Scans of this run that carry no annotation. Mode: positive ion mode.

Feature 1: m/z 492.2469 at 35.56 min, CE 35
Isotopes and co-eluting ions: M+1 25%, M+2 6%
> 50 %	295.167 439.048 456.775
20–50 %	277.114
5–20 %	438.321
≤ 5 %	189.039 474.316

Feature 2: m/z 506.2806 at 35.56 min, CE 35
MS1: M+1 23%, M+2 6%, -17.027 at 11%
> 50 %	327.083
≤ 5 %	253.218

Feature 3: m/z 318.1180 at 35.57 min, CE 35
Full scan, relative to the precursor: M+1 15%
> 50 %	138.975 156.020 300.679
5–20 %	180.047 261.159 299.677
≤ 5 %	298.921

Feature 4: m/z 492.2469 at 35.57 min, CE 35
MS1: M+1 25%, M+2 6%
> 50 %	440.033 457.848
20–50 %	278.116 295.213 296.207
5–20 %	277.083 439.233 456.449 457.172 475.167
≤ 5 %	354.994 474.509

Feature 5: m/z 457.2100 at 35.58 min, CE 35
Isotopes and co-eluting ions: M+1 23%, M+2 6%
> 50 %	439.132
20–50 %	277.130 289.148 295.040 325.212 413.336 438.410
5–20 %	156.942 328.352 359.872 369.289 394.485 440.152 448.389

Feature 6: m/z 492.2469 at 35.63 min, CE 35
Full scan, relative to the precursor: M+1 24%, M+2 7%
> 50 %	295.106 439.057 456.979
20–50 %	277.143
5–20 %	438.217 456.125
≤ 5 %	189.054 474.000

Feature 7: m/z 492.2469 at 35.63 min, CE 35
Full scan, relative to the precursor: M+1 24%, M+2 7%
> 50 %	440.110 457.884
20–50 %	278.149 295.214 296.217 439.398 457.206
5–20 %	277.130 475.207
≤ 5 %	346.233 364.011 438.176 455.988

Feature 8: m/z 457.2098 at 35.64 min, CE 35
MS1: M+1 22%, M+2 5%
> 50 %	439.090
20–50 %	289.154 324.919
5–20 %	231.006 277.180 295.129 328.304 371.233 378.935 382.036 411.291 412.702 413.307 435.494

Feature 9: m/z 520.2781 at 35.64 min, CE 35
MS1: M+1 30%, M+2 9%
> 50 %	277.052 295.098
20–50 %	189.132 438.833
5–20 %	456.948
≤ 5 %	327.117 403.131 456.305

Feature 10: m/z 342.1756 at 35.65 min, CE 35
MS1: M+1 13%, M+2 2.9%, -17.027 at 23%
> 50 %	297.056
20–50 %	324.703
5–20 %	162.959
≤ 5 %	279.035 323.332

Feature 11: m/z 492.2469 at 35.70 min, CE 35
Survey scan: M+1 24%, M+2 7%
> 50 %	439.961 457.917
20–50 %	277.001 278.113 295.042 296.176 439.103 457.183
5–20 %	456.212 475.213
≤ 5 %	189.993 349.247 418.160 430.466

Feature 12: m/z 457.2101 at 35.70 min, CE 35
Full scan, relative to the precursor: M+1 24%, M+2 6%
> 50 %	277.037 289.132 439.100
20–50 %	295.226 325.088 413.173
5–20 %	179.081 185.078 231.231 292.913 328.021 408.911 419.021 430.084

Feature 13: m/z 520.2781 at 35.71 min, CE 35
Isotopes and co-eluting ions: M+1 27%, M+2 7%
> 50 %	277.096 295.092
20–50 %	189.013 438.867
5–20 %	457.004
≤ 5 %	403.128 456.232

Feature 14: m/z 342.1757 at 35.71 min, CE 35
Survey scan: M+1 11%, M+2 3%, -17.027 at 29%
> 50 %	162.893 297.198 324.669
5–20 %	117.012
≤ 5 %	127.045 180.102

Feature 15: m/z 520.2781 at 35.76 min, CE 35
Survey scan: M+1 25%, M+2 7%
> 50 %	277.106 295.074
20–50 %	189.044 439.006
≤ 5 %	438.151 457.214

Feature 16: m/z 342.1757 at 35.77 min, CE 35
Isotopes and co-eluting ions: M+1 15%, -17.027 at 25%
> 50 %	162.822 324.672
20–50 %	297.123 323.795
5–20 %	116.981
≤ 5 %	314.362 322.678

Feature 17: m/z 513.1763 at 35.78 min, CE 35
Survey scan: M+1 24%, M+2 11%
> 50 %	495.270
5–20 %	350.402 351.237 477.254
≤ 5 %	349.257

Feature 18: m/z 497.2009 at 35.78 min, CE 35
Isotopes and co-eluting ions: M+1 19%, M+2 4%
> 50 %	479.216
20–50 %	461.201
5–20 %	317.230 335.189 480.245
≤ 5 %	191.079

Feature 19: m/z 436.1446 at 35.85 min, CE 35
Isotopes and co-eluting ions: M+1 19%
> 50 %	264.954 417.943
20–50 %	250.796 273.021 305.306 313.997 333.188 400.163 419.222
5–20 %	275.100 316.775 390.063 392.251 399.430

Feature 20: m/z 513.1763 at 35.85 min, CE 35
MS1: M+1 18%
> 50 %	495.226
5–20 %	477.207
≤ 5 %	350.264 351.137 442.219 496.256

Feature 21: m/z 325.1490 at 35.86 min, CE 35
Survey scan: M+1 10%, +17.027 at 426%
> 50 %	268.157 269.190
5–20 %	163.071 307.000
≤ 5 %	212.089 280.153 308.116

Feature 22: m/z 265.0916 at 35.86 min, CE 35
> 50 %	247.162
20–50 %	218.923 221.069 228.841
5–20 %	96.931 118.967 175.038 179.182 190.905 205.132 210.954 222.015 233.106 237.212

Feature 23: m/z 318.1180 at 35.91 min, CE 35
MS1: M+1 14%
> 50 %	138.987 300.235
20–50 %	244.198 258.185 301.194
5–20 %	156.121 226.230 261.148 272.236 274.013 288.318 290.289 299.375 309.039

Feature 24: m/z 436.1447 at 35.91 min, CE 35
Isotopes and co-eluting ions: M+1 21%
> 50 %	265.089
20–50 %	418.185
5–20 %	165.100 229.210 247.083 274.006 275.188 289.284 303.667 317.674 390.050 400.113 417.404 419.136

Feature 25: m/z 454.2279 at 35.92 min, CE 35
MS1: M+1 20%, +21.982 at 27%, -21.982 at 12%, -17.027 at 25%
> 50 %	436.294
20–50 %	292.307 322.235 339.752 418.495 445.287
5–20 %	300.305 320.770 333.356 369.310 390.998 408.291 419.514 435.376

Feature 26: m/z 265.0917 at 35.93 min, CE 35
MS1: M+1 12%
> 50 %	228.981 247.000
20–50 %	222.171
5–20 %	102.963 120.975 175.229 190.971 209.012 216.982 220.957 233.167 247.949 249.128 250.010

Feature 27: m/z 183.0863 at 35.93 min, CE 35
> 50 %	146.982 165.034
5–20 %	129.023
≤ 5 %	69.008 98.946 110.941 122.983 141.932

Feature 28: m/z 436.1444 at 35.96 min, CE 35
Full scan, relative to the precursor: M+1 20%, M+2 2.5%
> 50 %	264.760 274.028
20–50 %	229.086 272.336 273.127 275.238 282.101 390.268 418.215
5–20 %	233.144 305.177 401.167 426.180 427.250

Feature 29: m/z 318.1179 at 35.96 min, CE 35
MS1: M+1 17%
> 50 %	138.830 258.110 260.992 272.124 274.222 299.754
20–50 %	156.179 183.011 226.103 243.933 282.129 290.271 301.161 304.911

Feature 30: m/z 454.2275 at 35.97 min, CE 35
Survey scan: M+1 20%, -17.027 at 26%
> 50 %	411.220 436.339
20–50 %	291.201 292.299 419.181 425.399
5–20 %	153.103 274.006 285.020 304.353 320.338 372.253 437.363 445.686

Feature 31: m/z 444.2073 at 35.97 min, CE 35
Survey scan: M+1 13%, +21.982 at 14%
> 50 %	320.776 338.880
20–50 %	338.235
5–20 %	144.917 163.022 250.832 302.964 320.013 426.312
≤ 5 %	146.108 282.272 297.145 319.157 427.045

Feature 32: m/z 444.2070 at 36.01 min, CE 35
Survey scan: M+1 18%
> 50 %	320.864 338.834
5–20 %	162.920 250.851 320.123 426.243
≤ 5 %	297.053 302.816 426.868

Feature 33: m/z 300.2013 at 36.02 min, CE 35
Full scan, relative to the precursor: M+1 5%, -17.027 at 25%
> 50 %	283.169
20–50 %	286.119
5–20 %	282.257
≤ 5 %	242.289

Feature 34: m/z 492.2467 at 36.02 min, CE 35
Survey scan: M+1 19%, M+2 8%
> 50 %	456.774
20–50 %	277.056 295.201 345.062 363.065 438.247 439.104 474.045
5–20 %	198.016 233.264 305.883 448.251 465.864 474.771

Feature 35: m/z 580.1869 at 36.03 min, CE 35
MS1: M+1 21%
> 50 %	333.057 369.064
20–50 %	229.093 230.922 247.116 351.128 368.360 389.167 407.000
5–20 %	211.027 248.964 303.069 315.186 404.106

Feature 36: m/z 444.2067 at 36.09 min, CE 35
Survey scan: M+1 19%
> 50 %	320.798 338.921
5–20 %	162.978 302.831 320.126 426.345 427.010
≤ 5 %	144.824 239.073 250.857 382.153 414.152

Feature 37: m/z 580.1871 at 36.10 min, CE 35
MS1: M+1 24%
> 50 %	333.003 369.082 407.023
20–50 %	228.964 230.938 247.015 248.829 351.085 389.033 424.772
5–20 %	211.147 315.087 368.337 404.249

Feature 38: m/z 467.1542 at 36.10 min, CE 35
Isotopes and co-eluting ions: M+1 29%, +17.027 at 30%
> 50 %	305.181
20–50 %	301.097 449.314 450.292
5–20 %	138.987 200.929 287.121 299.047 313.386 328.663 335.272 352.175 377.335 421.195

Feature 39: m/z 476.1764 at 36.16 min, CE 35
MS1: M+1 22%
> 50 %	297.184
≤ 5 %	147.050 164.990 279.067 308.765 326.248 327.078

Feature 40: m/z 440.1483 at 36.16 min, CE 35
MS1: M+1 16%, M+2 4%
> 50 %	422.157
5–20 %	423.236

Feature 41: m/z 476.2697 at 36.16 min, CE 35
> 50 %	297.116
5–20 %	146.950 164.997 279.024 326.821
≤ 5 %	207.083 309.182 458.347

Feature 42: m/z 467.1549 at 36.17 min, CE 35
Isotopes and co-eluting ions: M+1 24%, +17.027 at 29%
> 50 %	305.030 449.303 450.357
20–50 %	279.064 302.245 421.421 423.017 431.267
5–20 %	280.335 287.199 319.018 349.250 365.301 393.267

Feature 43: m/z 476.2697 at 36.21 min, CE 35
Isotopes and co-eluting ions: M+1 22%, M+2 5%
> 50 %	297.155
5–20 %	279.003
≤ 5 %	147.060 165.045 326.706

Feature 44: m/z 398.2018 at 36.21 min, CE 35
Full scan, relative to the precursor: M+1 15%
> 50 %	323.285 380.159
20–50 %	204.869 230.884 235.153 236.057 259.024 266.106 295.004 320.946 357.282 371.069 371.851 381.231

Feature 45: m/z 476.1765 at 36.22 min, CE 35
> 50 %	297.159
≤ 5 %	147.057 279.097

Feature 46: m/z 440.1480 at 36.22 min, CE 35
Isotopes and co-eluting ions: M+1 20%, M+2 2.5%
> 50 %	422.152
5–20 %	423.134

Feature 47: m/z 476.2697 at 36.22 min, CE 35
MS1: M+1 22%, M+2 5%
> 50 %	297.125 298.115
≤ 5 %	147.025 459.197

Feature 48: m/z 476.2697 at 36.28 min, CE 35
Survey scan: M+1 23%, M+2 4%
> 50 %	297.110
≤ 5 %	147.075

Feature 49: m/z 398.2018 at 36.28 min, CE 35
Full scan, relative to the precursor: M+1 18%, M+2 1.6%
> 50 %	380.172
20–50 %	243.829 294.984 384.303
5–20 %	148.117 219.152 289.222 300.047 309.932 320.071 349.232 351.095 355.289 381.063

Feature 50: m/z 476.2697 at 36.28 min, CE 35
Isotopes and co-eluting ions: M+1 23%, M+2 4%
> 50 %	297.109 298.207
≤ 5 %	147.019

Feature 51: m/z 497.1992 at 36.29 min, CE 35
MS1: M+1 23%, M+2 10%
> 50 %	335.167 455.186 479.306
20–50 %	437.231
5–20 %	279.972 336.166 419.263 478.270
≤ 5 %	248.967 254.088 287.038 321.246 375.044 461.172

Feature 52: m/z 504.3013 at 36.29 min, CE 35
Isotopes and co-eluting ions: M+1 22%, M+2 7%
> 50 %	297.121
≤ 5 %	177.125

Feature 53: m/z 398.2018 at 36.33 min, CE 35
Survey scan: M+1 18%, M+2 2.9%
> 50 %	294.805
20–50 %	350.154 380.129
5–20 %	219.147 265.300 277.182 289.681 326.734 336.188 341.219 352.271 361.138 370.171 383.084

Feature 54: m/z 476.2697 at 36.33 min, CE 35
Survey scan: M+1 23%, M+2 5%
> 50 %	297.165 298.154

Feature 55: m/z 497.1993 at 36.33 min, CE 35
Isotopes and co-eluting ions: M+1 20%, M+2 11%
> 50 %	335.209 455.132
20–50 %	437.262 479.303
5–20 %	272.247 289.959 379.168 407.942 419.299 461.193 478.103
≤ 5 %	184.889 229.215 451.028

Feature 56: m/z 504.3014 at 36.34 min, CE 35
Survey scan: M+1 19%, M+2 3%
> 50 %	297.084
≤ 5 %	176.987

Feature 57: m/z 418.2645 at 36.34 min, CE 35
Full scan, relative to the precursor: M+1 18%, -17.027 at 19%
> 50 %	401.206

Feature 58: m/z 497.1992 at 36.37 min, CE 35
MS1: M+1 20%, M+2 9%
> 50 %	335.263
20–50 %	455.333 478.857
5–20 %	437.197
≤ 5 %	161.059 162.065 167.023 282.104 316.340 346.774 377.409 438.347 465.510 480.708

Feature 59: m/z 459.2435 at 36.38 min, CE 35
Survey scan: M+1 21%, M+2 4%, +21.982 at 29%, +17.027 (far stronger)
> 50 %	441.116
5–20 %	233.117 312.195 327.346 330.247 352.910 378.226 381.133 422.976 424.246 431.039
≤ 5 %	338.213 339.025 436.498

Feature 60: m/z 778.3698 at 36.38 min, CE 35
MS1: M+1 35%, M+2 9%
> 50 %	616.263
20–50 %	602.409 760.295
5–20 %	319.787 378.116 587.712 601.346
≤ 5 %	356.266 375.197 484.089 580.298 610.254 644.948 714.287

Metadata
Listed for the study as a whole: Petroselinum crispum, blank sample
Acquired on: LTQ-FT (Thermo Fisher Scientific)
This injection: tissue: shoot; organism: Petroselinum crispum; treatment: greenhouse grown; cultivar: Paramount
Project: LC-MS analysis of parsley
